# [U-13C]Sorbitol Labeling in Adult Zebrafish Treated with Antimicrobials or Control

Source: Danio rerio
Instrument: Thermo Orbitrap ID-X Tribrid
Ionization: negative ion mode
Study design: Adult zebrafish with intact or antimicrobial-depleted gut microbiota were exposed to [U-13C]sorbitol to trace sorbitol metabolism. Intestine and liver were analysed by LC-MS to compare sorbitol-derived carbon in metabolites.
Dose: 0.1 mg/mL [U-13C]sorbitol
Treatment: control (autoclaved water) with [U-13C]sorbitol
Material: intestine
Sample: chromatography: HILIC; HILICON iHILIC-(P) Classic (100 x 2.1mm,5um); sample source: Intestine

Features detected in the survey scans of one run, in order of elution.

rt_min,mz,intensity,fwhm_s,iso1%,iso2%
1.25,409.236,2.6e4,4,-,-
1.25,165.041,1.5e4,5,-,-
1.25,336.298,8.6e3,4,-,-
1.25,325.312,7.8e3,5,-,-
1.25,111.020,4.6e3,3,-,-
1.26,311.295,5.3e4,5,29,-
1.26,357.280,4.3e4,5,30,-
1.26,614.536,2.0e4,8,62,-
1.26,631.473,1.4e4,3,-,-
1.26,125.900,1.2e4,3,-,-
1.26,295.122,1.0e4,4,-,-
1.26,391.358,9.4e3,6,-,-
1.26,335.259,8.5e3,2,-,-
1.26,355.264,5.6e4,4,-,-
1.26,434.237,3.3e4,5,22,-
1.26,657.488,2.0e4,3,38,-
1.26,325.218,1.5e4,4,-,-
1.26,386.237,1.3e4,4,-,-
1.26,524.305,1.3e4,4,-,-
1.26,191.180,1.1e4,4,-,-
1.26,425.237,1.1e4,2,-,-
1.26,359.296,1.1e4,5,-,-
1.26,445.353,9.1e3,5,-,-
1.26,411.251,7.1e3,3,-,-
1.26,143.035,6.9e3,72,-,-
1.26,341.248,6.0e3,2,-,-
1.27,321.243,8.2e4,3,17,-
1.27,362.237,5.6e4,3,24,-
1.27,335.295,5.2e4,4,-,-
1.27,655.473,5.0e4,3,39,-
1.27,297.280,3.8e4,4,30,-
1.27,81.809,3.7e4,5,-,-
1.27,423.221,3.5e4,3,-,-
1.27,609.489,3.0e4,3,-,-
1.27,173.423,3.0e4,3,-,-
1.27,81.808,2.8e4,4,-,-
1.27,408.221,2.2e4,4,-,-
1.27,611.504,2.0e4,3,47,-
1.27,583.473,2.0e4,3,35,-
1.27,343.285,1.9e4,5,-,-
